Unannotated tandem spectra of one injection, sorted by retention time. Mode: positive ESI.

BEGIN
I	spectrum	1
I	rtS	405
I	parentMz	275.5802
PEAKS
pic 148.0502 / 5
pic 161.0616 / 30
pic 165.0581 / 6
pic 189.0569 / 7
pic 191.0575 / 4
pic 219.0363 / 8
pic 219.0659 / 100
pic 220.0666 / 10
pic 221.0948 / 5
pic 221.1150 / 7
pic 234.9511 / 13
pic 237.1427 / 5
pic 252.9595 / 5
pic 264.0719 / 35
pic 265.3056 / 4
pic 267.1203 / 4
pic 273.0777 / 8
pic 274.0726 / 4
END

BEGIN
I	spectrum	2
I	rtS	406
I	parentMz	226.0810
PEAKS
pic 130.9599 / 16
pic 139.9872 / 15
pic 147.0425 / 19
pic 153.0691 / 21
pic 159.0417 / 19
pic 165.0825 / 17
pic 175.0380 / 100
pic 179.0441 / 17
pic 184.9703 / 25
pic 185.0637 / 28
pic 185.9628 / 19
pic 187.0371 / 35
pic 187.0773 / 21
pic 212.0730 / 64
pic 213.0593 / 45
pic 214.0571 / 29
pic 221.1556 / 19
pic 223.7694 / 16
END

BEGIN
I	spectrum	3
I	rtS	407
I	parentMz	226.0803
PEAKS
pic 97.0660 / 18
pic 128.0583 / 18
pic 131.0479 / 25
pic 158.0722 / 28
pic 159.0424 / 27
pic 171.0390 / 28
pic 175.0386 / 63
pic 183.0805 / 49
pic 184.2060 / 19
pic 184.9879 / 18
pic 187.0385 / 26
pic 199.0368 / 22
pic 201.0536 / 26
pic 203.0652 / 100
pic 212.0695 / 35
pic 213.0586 / 39
pic 214.0619 / 34
pic 221.0777 / 18
END

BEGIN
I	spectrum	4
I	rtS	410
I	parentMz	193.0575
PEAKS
pic 128.0594 / 12
pic 135.9388 / 12
pic 141.0359 / 15
pic 151.0526 / 21
pic 152.0304 / 24
pic 152.0687 / 13
pic 161.0336 / 67
pic 170.0405 / 100
pic 171.1158 / 13
pic 172.0299 / 12
pic 178.0247 / 13
pic 179.0527 / 15
pic 182.0554 / 18
pic 184.0608 / 15
pic 187.0651 / 22
pic 190.0750 / 14
pic 191.1241 / 13
pic 193.0584 / 33
END

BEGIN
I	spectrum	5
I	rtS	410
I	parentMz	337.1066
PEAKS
pic 163.1480 / 5
pic 195.0516 / 5
pic 223.0409 / 4
pic 230.0933 / 8
pic 235.1606 / 4
pic 250.1413 / 5
pic 255.0647 / 7
pic 278.8953 / 4
pic 279.0140 / 4
pic 290.1034 / 7
pic 314.0823 / 10
pic 321.0702 / 8
pic 322.0840 / 7
pic 329.2408 / 6
pic 335.0822 / 7
pic 335.1264 / 18
pic 335.2592 / 5
pic 337.1036 / 100
END

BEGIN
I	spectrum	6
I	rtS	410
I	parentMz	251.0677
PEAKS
pic 109.1015 / 21
pic 116.0001 / 35
pic 121.0664 / 27
pic 127.0771 / 31
pic 135.0452 / 60
pic 155.1092 / 23
pic 159.0293 / 30
pic 164.0463 / 35
pic 183.0983 / 27
pic 196.0653 / 31
pic 206.1530 / 31
pic 216.9286 / 31
pic 222.8890 / 24
pic 229.0915 / 24
pic 232.1009 / 20
pic 233.1964 / 20
pic 234.8622 / 38
pic 251.0682 / 100
END

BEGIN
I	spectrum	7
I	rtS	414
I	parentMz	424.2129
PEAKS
pic 121.0300 / 7
pic 142.0784 / 6
pic 250.9513 / 5
pic 256.8636 / 6
pic 257.0675 / 7
pic 257.1568 / 9
pic 266.0296 / 5
pic 285.0645 / 69
pic 286.0685 / 9
pic 287.0547 / 5
pic 291.1002 / 6
pic 300.0862 / 100
pic 301.0889 / 17
pic 330.8267 / 5
pic 356.0970 / 5
pic 356.1521 / 45
pic 357.1501 / 13
pic 424.2100 / 19
END

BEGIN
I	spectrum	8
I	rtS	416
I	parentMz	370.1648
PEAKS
pic 134.0599 / 25
pic 185.0628 / 5
pic 218.1192 / 10
pic 242.0417 / 7
pic 253.0726 / 8
pic 266.2956 / 5
pic 270.0737 / 14
pic 279.0467 / 6
pic 281.9590 / 5
pic 284.0521 / 9
pic 285.0555 / 5
pic 297.0621 / 5
pic 300.9265 / 8
pic 312.0830 / 8
pic 314.0989 / 39
pic 315.1025 / 10
pic 340.1190 / 11
pic 370.1664 / 100
END

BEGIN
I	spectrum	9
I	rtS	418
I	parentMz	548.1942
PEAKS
pic 204.1100 / 4
pic 229.0852 / 4
pic 243.1002 / 5
pic 255.0509 / 4
pic 280.0606 / 10
pic 281.0735 / 4
pic 292.0918 / 3
pic 294.0621 / 4
pic 310.0711 / 3
pic 310.1105 / 25
pic 311.1149 / 6
pic 320.0986 / 4
pic 338.1029 / 45
pic 339.0302 / 5
pic 339.1060 / 16
pic 530.1672 / 4
pic 531.1842 / 4
pic 548.1903 / 100
END

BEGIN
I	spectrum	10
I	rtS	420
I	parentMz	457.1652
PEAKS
pic 141.9843 / 4
pic 175.0412 / 8
pic 183.0810 / 4
pic 187.0181 / 3
pic 201.0900 / 5
pic 211.0756 / 4
pic 213.0509 / 6
pic 227.0671 / 5
pic 229.0853 / 100
pic 230.0845 / 19
pic 236.1817 / 4
pic 359.8661 / 4
pic 385.1807 / 4
pic 401.1116 / 5
pic 402.1089 / 4
pic 434.0544 / 5
pic 437.1909 / 3
pic 457.1638 / 15
END

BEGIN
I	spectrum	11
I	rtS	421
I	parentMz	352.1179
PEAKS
pic 131.0482 / 10
pic 181.8155 / 7
pic 189.0535 / 66
pic 203.0460 / 8
pic 231.1014 / 39
pic 253.0852 / 8
pic 257.0827 / 7
pic 284.0506 / 9
pic 292.0732 / 8
pic 294.0742 / 8
pic 296.0578 / 7
pic 319.0869 / 17
pic 322.0651 / 12
pic 324.0834 / 13
pic 331.0472 / 14
pic 337.0963 / 49
pic 339.0978 / 10
pic 352.1203 / 100
END

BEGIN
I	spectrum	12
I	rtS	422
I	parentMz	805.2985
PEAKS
pic 251.0663 / 5
pic 264.0692 / 1
pic 265.0829 / 13
pic 266.0854 / 3
pic 313.1461 / 1
pic 493.1637 / 100
pic 494.1661 / 31
pic 495.1681 / 3
pic 496.1666 / 2
END

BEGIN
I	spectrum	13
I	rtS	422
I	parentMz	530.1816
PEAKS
pic 240.0624 / 5
pic 257.0356 / 5
pic 267.0799 / 6
pic 298.0700 / 11
pic 300.0858 / 12
pic 303.1950 / 10
pic 322.1126 / 7
pic 354.1048 / 6
pic 354.1365 / 30
pic 355.1388 / 9
pic 412.0484 / 5
pic 458.0918 / 6
pic 474.1019 / 13
pic 475.1237 / 9
pic 484.1388 / 12
pic 507.2175 / 6
pic 528.3698 / 14
pic 530.1804 / 100
END

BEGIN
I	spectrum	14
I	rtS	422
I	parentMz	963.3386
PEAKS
pic 251.0669 / 3
pic 257.0742 / 3
pic 265.0812 / 9
pic 265.8821 / 2
pic 266.0807 / 3
pic 335.0831 / 4
pic 335.1239 / 44
pic 336.1378 / 9
pic 353.1355 / 13
pic 354.1354 / 3
pic 376.1392 / 3
pic 493.1641 / 100
pic 494.1674 / 29
pic 495.1786 / 4
pic 647.2661 / 24
pic 648.2836 / 6
pic 649.2574 / 5
pic 675.2771 / 2
END

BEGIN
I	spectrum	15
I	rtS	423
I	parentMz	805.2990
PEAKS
pic 251.0682 / 3
pic 265.0821 / 12
pic 266.0853 / 2
pic 493.0994 / 3
pic 493.1619 / 100
pic 494.1645 / 31
pic 495.1684 / 4
END

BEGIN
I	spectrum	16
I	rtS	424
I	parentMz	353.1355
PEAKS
pic 129.0730 / 24
pic 133.0735 / 24
pic 134.0575 / 36
pic 135.0441 / 30
pic 218.1095 / 30
pic 242.0443 / 26
pic 257.0784 / 34
pic 269.0175 / 22
pic 284.0551 / 39
pic 301.8719 / 25
pic 308.0955 / 65
pic 317.0996 / 100
pic 321.0714 / 29
pic 324.0864 / 47
pic 330.0962 / 24
pic 337.0905 / 58
pic 349.0610 / 31
pic 350.0866 / 26
END

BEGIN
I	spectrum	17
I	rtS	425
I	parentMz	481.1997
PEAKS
pic 130.0662 / 3
pic 200.1060 / 35
pic 201.1036 / 6
pic 222.0847 / 3
pic 236.1078 / 5
pic 251.0669 / 22
pic 252.0692 / 7
pic 257.0798 / 4
pic 265.0821 / 24
pic 269.0781 / 5
pic 273.0792 / 4
pic 355.0569 / 3
pic 369.0916 / 5
pic 415.1014 / 3
pic 425.4921 / 4
pic 433.1166 / 4
pic 475.1701 / 3
pic 481.1983 / 100
END

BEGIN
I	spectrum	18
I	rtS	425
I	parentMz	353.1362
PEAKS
pic 134.0599 / 100
pic 152.0674 / 70
pic 216.8987 / 26
pic 218.1148 / 59
pic 234.0138 / 25
pic 260.0695 / 43
pic 284.0307 / 26
pic 284.0572 / 41
pic 285.0450 / 30
pic 285.0627 / 40
pic 298.0474 / 34
pic 303.0584 / 28
pic 324.0864 / 41
pic 331.0598 / 49
pic 332.9738 / 28
pic 337.1135 / 26
pic 338.1442 / 28
pic 339.1091 / 90
END

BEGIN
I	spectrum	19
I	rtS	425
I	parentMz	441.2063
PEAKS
pic 145.0684 / 27
pic 159.0811 / 15
pic 165.0707 / 28
pic 183.0742 / 15
pic 185.0955 / 14
pic 189.0536 / 100
pic 203.0718 / 25
pic 211.1028 / 13
pic 215.0692 / 25
pic 216.0762 / 19
pic 227.9793 / 15
pic 229.0862 / 28
pic 265.1704 / 21
pic 283.1373 / 15
pic 297.8919 / 21
pic 309.1487 / 58
pic 319.0992 / 21
pic 441.2045 / 34
END

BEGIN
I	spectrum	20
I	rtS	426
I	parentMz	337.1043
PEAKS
pic 95.0849 / 5
pic 123.0113 / 6
pic 160.0760 / 9
pic 192.9440 / 5
pic 226.0377 / 5
pic 241.0692 / 7
pic 266.0782 / 11
pic 269.0692 / 25
pic 282.9562 / 7
pic 284.0923 / 65
pic 300.0822 / 8
pic 308.0927 / 7
pic 308.9066 / 14
pic 314.9261 / 6
pic 325.0029 / 6
pic 327.2180 / 6
pic 335.1286 / 14
pic 337.1062 / 100
END

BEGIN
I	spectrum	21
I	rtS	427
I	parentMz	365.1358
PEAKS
pic 87.0002 / 26
pic 184.0873 / 32
pic 203.0608 / 27
pic 203.1062 / 27
pic 229.0897 / 27
pic 233.0524 / 63
pic 243.1682 / 74
pic 264.0707 / 100
pic 276.1104 / 37
pic 297.8940 / 27
pic 298.0696 / 47
pic 305.8656 / 24
pic 319.1565 / 37
pic 337.0706 / 63
pic 338.1011 / 31
pic 353.1140 / 34
pic 360.8526 / 26
pic 363.1907 / 41
END

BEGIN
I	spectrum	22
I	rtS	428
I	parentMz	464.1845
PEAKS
pic 174.8163 / 4
pic 184.0938 / 4
pic 222.0522 / 5
pic 222.0907 / 13
pic 223.1021 / 4
pic 233.0812 / 6
pic 240.1028 / 7
pic 265.0828 / 100
pic 266.0839 / 23
pic 283.0851 / 5
pic 355.0161 / 4
pic 376.7271 / 4
pic 407.0176 / 3
pic 421.1131 / 3
pic 426.9994 / 4
pic 449.2928 / 6
pic 451.2029 / 4
pic 464.1835 / 100
END

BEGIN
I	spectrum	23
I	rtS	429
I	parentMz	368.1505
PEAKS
pic 185.0455 / 5
pic 218.0259 / 4
pic 233.0575 / 5
pic 264.0674 / 21
pic 284.0506 / 6
pic 297.0649 / 12
pic 298.0695 / 12
pic 304.0396 / 4
pic 312.0858 / 4
pic 322.1024 / 6
pic 329.8896 / 4
pic 336.1289 / 9
pic 337.2305 / 4
pic 338.1033 / 15
pic 339.0995 / 4
pic 353.1254 / 5
pic 366.1312 / 4
pic 368.1491 / 100
END

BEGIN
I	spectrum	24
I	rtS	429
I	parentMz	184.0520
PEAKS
pic 85.0373 / 10
pic 88.0034 / 12
pic 97.9640 / 9
pic 125.9877 / 11
pic 131.9672 / 18
pic 134.0421 / 15
pic 139.0321 / 15
pic 141.9584 / 42
pic 142.9826 / 15
pic 152.0615 / 11
pic 155.0891 / 11
pic 158.0388 / 9
pic 159.9710 / 31
pic 160.0331 / 12
pic 161.0373 / 18
pic 170.0394 / 100
pic 179.0453 / 35
pic 184.0534 / 12
END

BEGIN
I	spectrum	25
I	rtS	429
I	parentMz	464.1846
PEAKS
pic 105.0219 / 2
pic 222.0177 / 2
pic 222.0843 / 8
pic 223.0918 / 2
pic 229.0816 / 2
pic 246.1139 / 2
pic 265.0824 / 77
pic 266.0881 / 10
pic 267.0625 / 2
pic 283.0824 / 2
pic 367.0963 / 2
pic 379.8245 / 2
pic 382.1052 / 2
pic 403.9529 / 2
pic 409.0197 / 2
pic 421.7343 / 2
pic 444.3233 / 1
pic 464.1833 / 100
END

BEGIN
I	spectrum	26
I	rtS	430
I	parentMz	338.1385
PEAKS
pic 211.0684 / 6
pic 248.0807 / 8
pic 251.0523 / 8
pic 256.0578 / 11
pic 257.0869 / 6
pic 264.0802 / 9
pic 266.0823 / 19
pic 270.0735 / 21
pic 270.9217 / 7
pic 271.0746 / 7
pic 282.0762 / 64
pic 284.0911 / 42
pic 308.0938 / 9
pic 308.1225 / 13
pic 308.9088 / 8
pic 310.1084 / 29
pic 311.1111 / 7
pic 338.1378 / 100
END

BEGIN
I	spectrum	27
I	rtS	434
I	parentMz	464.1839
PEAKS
pic 131.0000 / 7
pic 158.0618 / 9
pic 159.1065 / 8
pic 222.0866 / 25
pic 241.0819 / 8
pic 265.0836 / 74
pic 312.7242 / 7
pic 319.1013 / 7
pic 327.2317 / 9
pic 354.1087 / 7
pic 370.8840 / 7
pic 401.2285 / 12
pic 412.2147 / 11
pic 432.1530 / 10
pic 439.1722 / 8
pic 452.6955 / 7
pic 457.1866 / 10
pic 464.1810 / 100
END

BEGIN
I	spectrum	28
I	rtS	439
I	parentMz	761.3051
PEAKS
pic 159.1222 / 5
pic 203.1773 / 5
pic 243.1409 / 4
pic 251.0771 / 4
pic 251.1326 / 4
pic 255.0752 / 4
pic 337.7407 / 5
pic 370.1686 / 24
pic 392.1454 / 100
pic 393.1530 / 16
pic 406.1186 / 6
pic 444.1375 / 4
pic 462.1358 / 6
pic 463.1424 / 6
pic 477.0650 / 4
pic 532.1074 / 5
pic 581.7653 / 5
pic 607.6168 / 4
END

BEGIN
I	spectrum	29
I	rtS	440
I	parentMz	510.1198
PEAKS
pic 229.0851 / 9
pic 265.0733 / 11
pic 269.1170 / 9
pic 281.0761 / 9
pic 299.0901 / 9
pic 438.1018 / 11
pic 452.0981 / 10
pic 462.2130 / 10
pic 463.0950 / 11
pic 464.1106 / 10
pic 465.1193 / 29
pic 466.1250 / 28
pic 482.1230 / 67
pic 483.1286 / 38
pic 489.7707 / 9
pic 492.1013 / 10
pic 493.1598 / 12
pic 510.1215 / 100
END

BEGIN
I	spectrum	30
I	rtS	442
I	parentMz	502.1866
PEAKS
pic 187.0627 / 3
pic 202.0868 / 2
pic 215.0572 / 5
pic 216.0563 / 3
pic 229.0822 / 4
pic 243.0545 / 3
pic 258.0757 / 63
pic 259.0808 / 10
pic 260.0779 / 3
pic 284.0909 / 3
pic 285.9911 / 2
pic 286.0709 / 84
pic 287.0745 / 18
pic 288.0823 / 4
pic 289.0822 / 2
pic 368.1112 / 2
pic 484.1945 / 3
pic 502.1863 / 100
END

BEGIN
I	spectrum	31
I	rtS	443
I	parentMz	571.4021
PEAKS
pic 135.1219 / 16
pic 137.1338 / 16
pic 143.0832 / 17
pic 147.1168 / 23
pic 149.1378 / 18
pic 189.1644 / 23
pic 227.1425 / 22
pic 242.2855 / 17
pic 281.1839 / 14
pic 363.2690 / 17
pic 375.3003 / 15
pic 381.2767 / 37
pic 433.3097 / 22
pic 451.3264 / 20
pic 469.3439 / 32
pic 483.3532 / 20
pic 553.3979 / 27
pic 571.3994 / 100
END

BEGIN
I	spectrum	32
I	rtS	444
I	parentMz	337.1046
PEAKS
pic 95.0830 / 12
pic 173.1319 / 13
pic 243.1338 / 14
pic 273.9336 / 13
pic 281.1580 / 24
pic 282.0732 / 14
pic 284.0933 / 13
pic 294.1631 / 19
pic 294.9154 / 18
pic 303.6710 / 12
pic 305.0916 / 12
pic 305.6854 / 16
pic 308.9093 / 12
pic 310.0667 / 14
pic 311.9119 / 13
pic 323.1789 / 20
pic 332.6954 / 16
pic 337.1025 / 100
END

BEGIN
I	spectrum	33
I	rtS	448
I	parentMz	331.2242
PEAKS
pic 81.0317 / 100
pic 82.0344 / 9
pic 111.0441 / 21
pic 149.0600 / 12
pic 163.1521 / 28
pic 181.0849 / 9
pic 203.1754 / 20
pic 217.0490 / 11
pic 225.0056 / 10
pic 229.0856 / 11
pic 243.0856 / 14
pic 243.1697 / 96
pic 250.0523 / 25
pic 261.1776 / 41
pic 273.0714 / 16
pic 290.9037 / 9
pic 329.1433 / 22
pic 331.2270 / 52
END

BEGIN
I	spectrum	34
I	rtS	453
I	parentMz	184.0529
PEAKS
pic 113.9654 / 71
pic 114.9731 / 57
pic 125.9852 / 46
pic 133.9819 / 48
pic 134.0122 / 50
pic 136.9509 / 36
pic 141.9582 / 34
pic 142.9848 / 59
pic 152.0325 / 27
pic 159.9650 / 96
pic 161.0327 / 38
pic 161.9792 / 68
pic 164.0291 / 50
pic 170.0276 / 43
pic 170.0457 / 100
pic 177.9803 / 55
pic 180.0150 / 57
pic 181.1197 / 38
END

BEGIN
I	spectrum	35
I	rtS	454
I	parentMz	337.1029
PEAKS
pic 153.0232 / 9
pic 177.1333 / 7
pic 213.1190 / 6
pic 215.0202 / 7
pic 226.0625 / 6
pic 234.1148 / 9
pic 263.8574 / 7
pic 286.9203 / 7
pic 293.1267 / 6
pic 299.9045 / 7
pic 307.1804 / 8
pic 315.1091 / 9
pic 315.6895 / 8
pic 317.1319 / 8
pic 330.1493 / 10
pic 335.1130 / 7
pic 335.4097 / 6
pic 337.1033 / 100
END

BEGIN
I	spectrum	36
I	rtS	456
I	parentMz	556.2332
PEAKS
pic 183.0884 / 5
pic 217.0425 / 4
pic 228.0607 / 4
pic 244.0642 / 4
pic 256.0601 / 29
pic 257.0615 / 4
pic 284.0532 / 12
pic 312.1182 / 9
pic 329.1782 / 4
pic 340.1168 / 22
pic 341.1208 / 5
pic 424.1202 / 4
pic 466.4879 / 3
pic 482.1677 / 5
pic 500.1727 / 10
pic 511.5208 / 4
pic 553.3580 / 3
pic 556.2323 / 100
END

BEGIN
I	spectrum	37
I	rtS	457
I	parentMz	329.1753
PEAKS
pic 133.0639 / 11
pic 161.0590 / 7
pic 187.0391 / 16
pic 189.0545 / 43
pic 190.0564 / 7
pic 217.0496 / 84
pic 218.0575 / 11
pic 227.8833 / 12
pic 235.0268 / 7
pic 241.0540 / 10
pic 260.1057 / 8
pic 271.0922 / 12
pic 273.1128 / 76
pic 277.1012 / 8
pic 299.9005 / 9
pic 318.9652 / 8
pic 327.1609 / 22
pic 329.1761 / 100
END

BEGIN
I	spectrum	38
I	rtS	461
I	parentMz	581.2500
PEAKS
pic 189.0554 / 7
pic 213.0883 / 4
pic 265.0847 / 12
pic 266.0864 / 4
pic 272.0529 / 4
pic 284.0544 / 14
pic 296.0611 / 4
pic 296.1389 / 3
pic 309.0641 / 3
pic 311.0712 / 5
pic 324.0853 / 5
pic 338.1068 / 4
pic 339.1087 / 9
pic 340.1157 / 29
pic 341.1225 / 11
pic 479.1829 / 27
pic 480.1847 / 12
pic 581.2524 / 100
END

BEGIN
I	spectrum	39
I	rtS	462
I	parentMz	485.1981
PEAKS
pic 131.0486 / 9
pic 187.0367 / 11
pic 189.0542 / 100
pic 190.0571 / 14
pic 201.0544 / 10
pic 203.0731 / 6
pic 215.0673 / 8
pic 229.0854 / 20
pic 242.1175 / 14
pic 243.1013 / 7
pic 255.0978 / 6
pic 283.1328 / 31
pic 284.1351 / 8
pic 309.1441 / 8
pic 362.0745 / 8
pic 377.1020 / 78
pic 378.1036 / 26
pic 485.1948 / 65
END

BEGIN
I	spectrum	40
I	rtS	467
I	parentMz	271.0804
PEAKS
pic 152.0619 / 6
pic 155.0833 / 6
pic 160.0438 / 4
pic 182.0742 / 9
pic 183.0801 / 6
pic 186.0454 / 6
pic 197.0964 / 4
pic 210.0690 / 11
pic 211.0723 / 9
pic 213.0559 / 4
pic 217.0627 / 4
pic 225.0894 / 12
pic 227.0715 / 4
pic 255.0651 / 6
pic 259.0325 / 4
pic 262.0782 / 30
pic 262.2788 / 4
pic 271.0804 / 100
END

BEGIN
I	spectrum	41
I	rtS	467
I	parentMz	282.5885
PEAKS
pic 131.0476 / 2
pic 155.0867 / 2
pic 168.0468 / 3
pic 177.0516 / 3
pic 181.0621 / 2
pic 182.0733 / 5
pic 183.0785 / 3
pic 189.0554 / 2
pic 210.0666 / 4
pic 211.0729 / 2
pic 225.0905 / 3
pic 262.0760 / 31
pic 263.0739 / 2
pic 271.0800 / 100
pic 272.0807 / 6
pic 273.0799 / 4
pic 280.0862 / 39
pic 281.0867 / 2
END

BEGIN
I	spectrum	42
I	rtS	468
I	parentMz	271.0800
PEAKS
pic 117.9227 / 4
pic 147.0530 / 3
pic 159.0504 / 4
pic 177.0427 / 5
pic 186.0518 / 4
pic 187.0406 / 4
pic 210.0686 / 8
pic 225.0932 / 6
pic 227.0705 / 4
pic 230.0623 / 3
pic 235.0726 / 4
pic 243.0700 / 4
pic 249.0648 / 4
pic 262.0741 / 28
pic 263.0637 / 4
pic 264.9648 / 4
pic 265.0308 / 4
pic 271.0787 / 100
END

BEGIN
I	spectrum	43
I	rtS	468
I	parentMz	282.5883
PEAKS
pic 153.0684 / 2
pic 155.0832 / 3
pic 159.0412 / 4
pic 168.0435 / 5
pic 175.0448 / 2
pic 178.0491 / 2
pic 182.0756 / 2
pic 189.0549 / 5
pic 210.0672 / 4
pic 225.0910 / 5
pic 241.0551 / 2
pic 256.0532 / 2
pic 262.0762 / 33
pic 264.0707 / 2
pic 271.0809 / 100
pic 272.0872 / 6
pic 273.0832 / 3
pic 280.0866 / 42
END

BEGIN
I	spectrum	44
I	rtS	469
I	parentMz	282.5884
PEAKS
pic 115.0542 / 3
pic 159.0344 / 2
pic 168.0452 / 5
pic 177.0444 / 5
pic 182.0758 / 3
pic 189.0534 / 2
pic 192.9686 / 2
pic 210.0705 / 5
pic 225.0370 / 2
pic 225.0904 / 7
pic 229.0461 / 2
pic 261.0041 / 2
pic 262.0757 / 21
pic 270.9279 / 2
pic 271.0339 / 5
pic 271.0808 / 100
pic 272.0833 / 13
pic 280.0867 / 39
END

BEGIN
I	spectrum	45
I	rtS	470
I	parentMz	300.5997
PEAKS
pic 155.0866 / 4
pic 168.0465 / 4
pic 177.0483 / 10
pic 201.1659 / 5
pic 203.0684 / 5
pic 209.0595 / 7
pic 210.0701 / 8
pic 232.1017 / 4
pic 247.0891 / 3
pic 248.9439 / 5
pic 262.0775 / 28
pic 271.0816 / 28
pic 280.0867 / 50
pic 287.0729 / 5
pic 289.0463 / 5
pic 289.0912 / 100
pic 290.0969 / 5
pic 298.0966 / 4
END

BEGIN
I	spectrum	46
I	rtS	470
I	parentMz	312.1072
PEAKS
pic 149.0603 / 73
pic 183.0788 / 85
pic 185.0934 / 43
pic 211.0819 / 81
pic 217.0504 / 66
pic 221.0629 / 49
pic 226.0966 / 45
pic 227.0723 / 47
pic 241.0373 / 45
pic 257.0728 / 58
pic 262.1488 / 50
pic 269.1267 / 54
pic 280.0887 / 68
pic 288.0695 / 100
pic 289.0948 / 82
pic 289.1753 / 46
pic 300.0265 / 69
pic 310.3091 / 47
END

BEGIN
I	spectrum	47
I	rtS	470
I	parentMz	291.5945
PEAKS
pic 159.0390 / 14
pic 165.0716 / 14
pic 168.0585 / 9
pic 184.0766 / 12
pic 210.0662 / 18
pic 221.8580 / 8
pic 230.9286 / 9
pic 248.9233 / 16
pic 251.0661 / 25
pic 262.0829 / 21
pic 269.0724 / 12
pic 271.0460 / 12
pic 271.0793 / 46
pic 271.3078 / 12
pic 279.0601 / 9
pic 280.0881 / 66
pic 287.7023 / 10
pic 289.0897 / 100
END

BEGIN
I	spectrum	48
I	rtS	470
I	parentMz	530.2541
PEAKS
pic 189.0531 / 59
pic 190.0580 / 7
pic 203.0690 / 35
pic 215.0721 / 6
pic 217.0847 / 9
pic 229.0877 / 11
pic 230.0903 / 7
pic 255.0993 / 8
pic 258.0756 / 13
pic 269.1173 / 10
pic 283.1339 / 9
pic 286.0705 / 29
pic 287.0777 / 13
pic 377.1077 / 7
pic 385.1073 / 7
pic 485.1961 / 100
pic 486.1964 / 32
pic 528.1699 / 51
END

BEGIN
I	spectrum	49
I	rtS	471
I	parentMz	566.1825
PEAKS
pic 323.0706 / 7
pic 327.0605 / 4
pic 338.1013 / 11
pic 345.0672 / 14
pic 360.1609 / 3
pic 376.1594 / 4
pic 389.0918 / 3
pic 480.1119 / 4
pic 507.1883 / 9
pic 508.1888 / 4
pic 509.1146 / 4
pic 518.4902 / 4
pic 534.6796 / 4
pic 536.1749 / 4
pic 545.2045 / 4
pic 554.6949 / 3
pic 564.1719 / 20
pic 566.1811 / 100
END

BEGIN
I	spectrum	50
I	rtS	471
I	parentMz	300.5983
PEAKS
pic 131.0562 / 7
pic 147.1186 / 9
pic 159.1185 / 7
pic 175.0381 / 7
pic 177.0456 / 7
pic 201.1658 / 20
pic 219.1631 / 7
pic 257.0712 / 8
pic 262.0669 / 9
pic 263.0661 / 8
pic 271.0875 / 9
pic 271.9336 / 6
pic 272.9474 / 6
pic 280.0818 / 31
pic 287.0791 / 6
pic 289.0909 / 100
pic 298.0980 / 8
pic 299.0627 / 9
END

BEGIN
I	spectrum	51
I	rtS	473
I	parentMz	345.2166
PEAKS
pic 120.9630 / 19
pic 209.9899 / 11
pic 241.0779 / 20
pic 248.9410 / 12
pic 251.0978 / 12
pic 261.0010 / 12
pic 263.0632 / 24
pic 267.9471 / 13
pic 270.2694 / 12
pic 284.0650 / 11
pic 301.1047 / 15
pic 302.0547 / 11
pic 302.1547 / 12
pic 312.9407 / 15
pic 325.1289 / 11
pic 327.3970 / 19
pic 343.2291 / 42
pic 345.2184 / 100
END

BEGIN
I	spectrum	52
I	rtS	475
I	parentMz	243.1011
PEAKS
pic 131.0485 / 8
pic 141.0236 / 14
pic 145.0975 / 6
pic 147.0461 / 8
pic 159.0423 / 9
pic 173.0599 / 13
pic 175.0336 / 13
pic 178.0485 / 6
pic 187.0724 / 8
pic 189.0562 / 27
pic 195.0574 / 21
pic 201.0576 / 8
pic 218.0688 / 19
pic 221.0188 / 7
pic 222.0170 / 13
pic 223.0704 / 7
pic 225.2150 / 7
pic 243.1026 / 100
END

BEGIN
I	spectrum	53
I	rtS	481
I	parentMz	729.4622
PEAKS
pic 159.0326 / 10
pic 163.1482 / 18
pic 177.0435 / 27
pic 195.0535 / 21
pic 203.1803 / 10
pic 217.0750 / 19
pic 235.0848 / 34
pic 279.1104 / 12
pic 319.1429 / 7
pic 323.1534 / 14
pic 361.2044 / 22
pic 379.2161 / 100
pic 380.2188 / 23
pic 397.2280 / 10
pic 425.2218 / 11
pic 463.2735 / 10
pic 481.2829 / 19
pic 729.4652 / 9
END

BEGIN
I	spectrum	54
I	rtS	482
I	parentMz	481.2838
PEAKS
pic 159.0358 / 35
pic 163.1482 / 100
pic 177.0426 / 48
pic 195.0509 / 77
pic 203.1802 / 56
pic 233.0486 / 46
pic 235.0559 / 18
pic 235.0853 / 27
pic 277.0778 / 25
pic 319.1346 / 37
pic 337.2724 / 41
pic 339.1232 / 19
pic 339.2775 / 17
pic 361.1966 / 18
pic 377.1790 / 23
pic 379.2207 / 72
pic 380.2219 / 28
pic 478.2358 / 17
END

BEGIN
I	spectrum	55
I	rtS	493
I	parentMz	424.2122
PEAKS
pic 161.1351 / 30
pic 168.0634 / 9
pic 187.0791 / 9
pic 193.0206 / 9
pic 193.0489 / 60
pic 194.0546 / 9
pic 226.0501 / 8
pic 229.0741 / 9
pic 241.0714 / 15
pic 268.0619 / 11
pic 269.0620 / 13
pic 296.0587 / 33
pic 297.0602 / 53
pic 298.0695 / 18
pic 312.0862 / 100
pic 313.0972 / 28
pic 368.1527 / 76
pic 424.2133 / 76
END

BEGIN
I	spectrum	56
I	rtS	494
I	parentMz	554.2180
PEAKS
pic 183.0815 / 1
pic 242.0466 / 2
pic 267.0538 / 1
pic 268.0604 / 2
pic 280.0617 / 3
pic 282.0723 / 1
pic 292.0956 / 1
pic 308.0594 / 2
pic 310.1074 / 16
pic 311.1118 / 2
pic 323.0782 / 1
pic 336.1193 / 2
pic 338.1009 / 11
pic 339.1083 / 4
pic 480.1534 / 1
pic 506.1636 / 2
pic 536.2070 / 5
pic 554.2183 / 100
END

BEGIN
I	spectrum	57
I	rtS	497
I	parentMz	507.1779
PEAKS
pic 132.0397 / 4
pic 159.0307 / 4
pic 173.0995 / 4
pic 230.0882 / 4
pic 235.0949 / 4
pic 251.0644 / 6
pic 265.0826 / 62
pic 266.0686 / 4
pic 266.0967 / 10
pic 280.0858 / 6
pic 281.0767 / 6
pic 297.7769 / 4
pic 332.3903 / 4
pic 381.0072 / 6
pic 428.8464 / 4
pic 494.3553 / 5
pic 503.1871 / 7
pic 507.1795 / 100
END

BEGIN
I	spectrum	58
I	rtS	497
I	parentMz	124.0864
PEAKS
pic 81.0680 / 5
pic 82.0214 / 6
pic 84.0428 / 6
pic 84.9594 / 16
pic 97.0276 / 4
pic 115.9663 / 14
pic 124.0884 / 100
END

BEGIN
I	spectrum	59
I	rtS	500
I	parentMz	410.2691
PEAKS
pic 86.0247 / 4
pic 104.0310 / 2
pic 107.0475 / 2
pic 121.0288 / 17
pic 161.1349 / 2
pic 162.0541 / 5
pic 164.0706 / 19
pic 165.0726 / 3
pic 180.0657 / 78
pic 180.1946 / 2
pic 181.0704 / 6
pic 183.0885 / 1
pic 232.1357 / 2
pic 248.1285 / 5
pic 327.1134 / 1
pic 342.2102 / 5
pic 380.2238 / 1
pic 410.2683 / 100
END

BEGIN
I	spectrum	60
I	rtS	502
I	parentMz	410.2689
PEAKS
pic 121.0276 / 11
pic 164.0727 / 28
pic 180.0655 / 64
pic 181.0665 / 12
pic 203.1859 / 5
pic 205.0812 / 5
pic 248.1241 / 6
pic 292.1015 / 6
pic 311.1896 / 5
pic 329.2077 / 5
pic 358.1594 / 5
pic 368.8855 / 5
pic 370.8806 / 5
pic 378.8808 / 5
pic 388.8640 / 5
pic 405.1167 / 7
pic 406.9070 / 7
pic 410.2699 / 100
END

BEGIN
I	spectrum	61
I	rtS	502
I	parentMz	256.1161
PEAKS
pic 95.0507 / 31
pic 152.0305 / 35
pic 154.0396 / 53
pic 163.0397 / 29
pic 170.0480 / 29
pic 171.0420 / 59
pic 179.0459 / 100
pic 198.0517 / 37
pic 205.0477 / 78
pic 213.9240 / 36
pic 217.0500 / 31
pic 224.0976 / 32
pic 229.0510 / 43
pic 233.0975 / 65
pic 241.1163 / 30
pic 242.1080 / 48
pic 245.1115 / 35
pic 254.1160 / 64
END

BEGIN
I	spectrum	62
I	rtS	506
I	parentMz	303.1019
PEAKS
pic 159.0438 / 16
pic 168.0505 / 9
pic 202.0482 / 8
pic 225.0949 / 18
pic 227.0729 / 21
pic 253.0504 / 10
pic 253.2186 / 8
pic 258.0792 / 12
pic 265.0769 / 13
pic 270.9143 / 9
pic 271.0821 / 38
pic 279.0734 / 8
pic 280.0898 / 40
pic 281.0866 / 8
pic 289.0926 / 100
pic 290.0966 / 17
pic 290.9302 / 9
pic 301.0976 / 11
END

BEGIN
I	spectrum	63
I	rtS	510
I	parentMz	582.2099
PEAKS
pic 172.0011 / 16
pic 175.0393 / 12
pic 200.0788 / 11
pic 270.0702 / 13
pic 286.0700 / 51
pic 287.0779 / 38
pic 299.0664 / 19
pic 351.2463 / 31
pic 407.2211 / 11
pic 448.5458 / 11
pic 471.1966 / 12
pic 514.1512 / 49
pic 515.1473 / 14
pic 526.1507 / 60
pic 527.1487 / 20
pic 540.1395 / 12
pic 579.2037 / 11
pic 582.2130 / 100
END

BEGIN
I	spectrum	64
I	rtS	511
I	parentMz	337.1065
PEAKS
pic 105.0682 / 15
pic 143.0822 / 14
pic 177.0885 / 12
pic 200.0186 / 12
pic 242.0132 / 19
pic 280.0638 / 19
pic 306.8095 / 12
pic 314.8091 / 12
pic 314.8876 / 17
pic 315.1044 / 15
pic 319.8393 / 19
pic 322.0701 / 11
pic 324.1031 / 51
pic 326.1028 / 11
pic 329.1994 / 13
pic 335.1126 / 31
pic 335.1630 / 24
pic 337.1070 / 100
END

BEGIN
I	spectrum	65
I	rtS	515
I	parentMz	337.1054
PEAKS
pic 151.0921 / 10
pic 214.0611 / 7
pic 236.2423 / 7
pic 241.0871 / 7
pic 251.9065 / 13
pic 254.0552 / 8
pic 266.9233 / 7
pic 276.9218 / 11
pic 290.9458 / 7
pic 295.8904 / 10
pic 295.9145 / 7
pic 298.0925 / 7
pic 310.8909 / 8
pic 313.1531 / 8
pic 317.8755 / 9
pic 318.9106 / 12
pic 325.1090 / 9
pic 337.1052 / 100
END

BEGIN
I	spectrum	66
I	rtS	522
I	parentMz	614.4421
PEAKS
pic 121.0982 / 3
pic 135.1186 / 3
pic 145.0974 / 4
pic 161.1310 / 4
pic 177.1624 / 4
pic 185.1329 / 3
pic 189.1694 / 3
pic 201.1662 / 4
pic 253.1616 / 3
pic 295.2439 / 7
pic 296.2664 / 3
pic 302.0924 / 3
pic 313.2490 / 3
pic 342.1493 / 3
pic 418.3199 / 3
pic 435.3310 / 5
pic 504.1935 / 3
pic 614.4424 / 100
END

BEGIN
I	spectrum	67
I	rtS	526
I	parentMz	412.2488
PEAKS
pic 121.0305 / 57
pic 137.0219 / 48
pic 167.0318 / 10
pic 180.0637 / 12
pic 182.0456 / 63
pic 206.1540 / 9
pic 228.1362 / 9
pic 250.1015 / 13
pic 303.0713 / 8
pic 312.0829 / 8
pic 312.1669 / 9
pic 352.8721 / 7
pic 367.8777 / 9
pic 390.8893 / 9
pic 391.9133 / 8
pic 405.1227 / 11
pic 410.2657 / 61
pic 412.2502 / 100
END

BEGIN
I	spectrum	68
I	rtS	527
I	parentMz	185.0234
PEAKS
pic 117.9774 / 12
pic 133.9742 / 12
pic 143.0865 / 12
pic 143.9536 / 17
pic 143.9870 / 19
pic 144.9999 / 17
pic 145.9545 / 13
pic 153.0351 / 24
pic 155.0873 / 29
pic 155.9801 / 14
pic 161.0350 / 100
pic 161.9583 / 20
pic 162.9841 / 15
pic 163.0690 / 15
pic 170.0446 / 12
pic 170.9554 / 17
pic 172.9702 / 15
pic 182.0495 / 13
END

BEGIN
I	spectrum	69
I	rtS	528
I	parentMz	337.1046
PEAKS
pic 121.0339 / 15
pic 136.0085 / 12
pic 183.0914 / 14
pic 201.2117 / 12
pic 229.0845 / 21
pic 253.2066 / 16
pic 254.9128 / 16
pic 268.2625 / 14
pic 285.0424 / 13
pic 285.8712 / 12
pic 290.8997 / 22
pic 294.9169 / 12
pic 303.0323 / 23
pic 306.9054 / 17
pic 308.9044 / 18
pic 313.0204 / 12
pic 314.6990 / 19
pic 337.1041 / 100
END

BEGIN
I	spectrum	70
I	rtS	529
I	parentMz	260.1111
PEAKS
pic 169.1036 / 11
pic 172.9784 / 11
pic 189.0551 / 30
pic 203.0315 / 11
pic 204.0662 / 12
pic 205.0492 / 42
pic 206.0399 / 17
pic 217.0516 / 24
pic 217.0837 / 25
pic 227.0639 / 13
pic 228.0940 / 100
pic 229.0512 / 70
pic 233.0502 / 15
pic 233.0644 / 19
pic 237.0965 / 16
pic 248.0962 / 15
pic 249.1050 / 54
pic 258.1103 / 19
END

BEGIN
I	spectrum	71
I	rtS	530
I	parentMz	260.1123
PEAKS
pic 116.9720 / 13
pic 139.9896 / 30
pic 189.0522 / 32
pic 201.0552 / 19
pic 203.0724 / 15
pic 205.0451 / 33
pic 213.0442 / 22
pic 217.0511 / 35
pic 219.0859 / 34
pic 226.0586 / 21
pic 227.0720 / 44
pic 228.0907 / 100
pic 229.0422 / 23
pic 229.0786 / 14
pic 237.0949 / 67
pic 244.0825 / 19
pic 249.1081 / 44
pic 258.1109 / 52
END

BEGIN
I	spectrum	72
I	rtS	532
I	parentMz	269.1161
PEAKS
pic 186.0442 / 7
pic 192.0687 / 9
pic 199.0694 / 12
pic 200.0591 / 10
pic 204.0657 / 15
pic 208.0775 / 10
pic 209.0684 / 10
pic 214.0931 / 15
pic 216.0673 / 11
pic 219.0859 / 19
pic 222.0720 / 15
pic 228.0907 / 100
pic 237.0961 / 86
pic 246.0972 / 14
pic 248.7991 / 16
pic 249.1060 / 27
pic 258.1076 / 25
pic 260.1096 / 27
END

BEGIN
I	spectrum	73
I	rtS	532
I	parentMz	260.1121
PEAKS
pic 111.9854 / 23
pic 177.0535 / 21
pic 188.0415 / 20
pic 189.0588 / 24
pic 197.0725 / 27
pic 199.0704 / 19
pic 205.0500 / 60
pic 214.0979 / 17
pic 215.0639 / 20
pic 217.0473 / 42
pic 217.0813 / 25
pic 226.0624 / 17
pic 227.0737 / 49
pic 229.0466 / 100
pic 230.9256 / 20
pic 237.0973 / 47
pic 249.1042 / 45
pic 258.1189 / 21
END

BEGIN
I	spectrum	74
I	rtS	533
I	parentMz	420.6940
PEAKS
pic 83.0508 / 6
pic 296.0515 / 11
pic 336.0852 / 15
pic 351.1133 / 13
pic 366.0868 / 9
pic 366.1335 / 77
pic 367.1356 / 7
pic 375.1492 / 7
pic 395.2153 / 6
pic 400.1822 / 12
pic 400.6711 / 8
pic 409.1866 / 100
pic 409.6894 / 51
pic 410.1870 / 14
pic 418.1948 / 37
pic 418.6831 / 7
pic 419.1597 / 17
pic 420.6980 / 10
END

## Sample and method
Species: Citrus sinensis
Acquired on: maXis 4G
Preparation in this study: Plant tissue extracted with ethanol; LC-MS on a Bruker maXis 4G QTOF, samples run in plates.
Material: Roots
Genotype: rootstock: Sour Orange
Health: Survivor
Hlb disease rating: 1.5
Strain: Parson Brown
Study: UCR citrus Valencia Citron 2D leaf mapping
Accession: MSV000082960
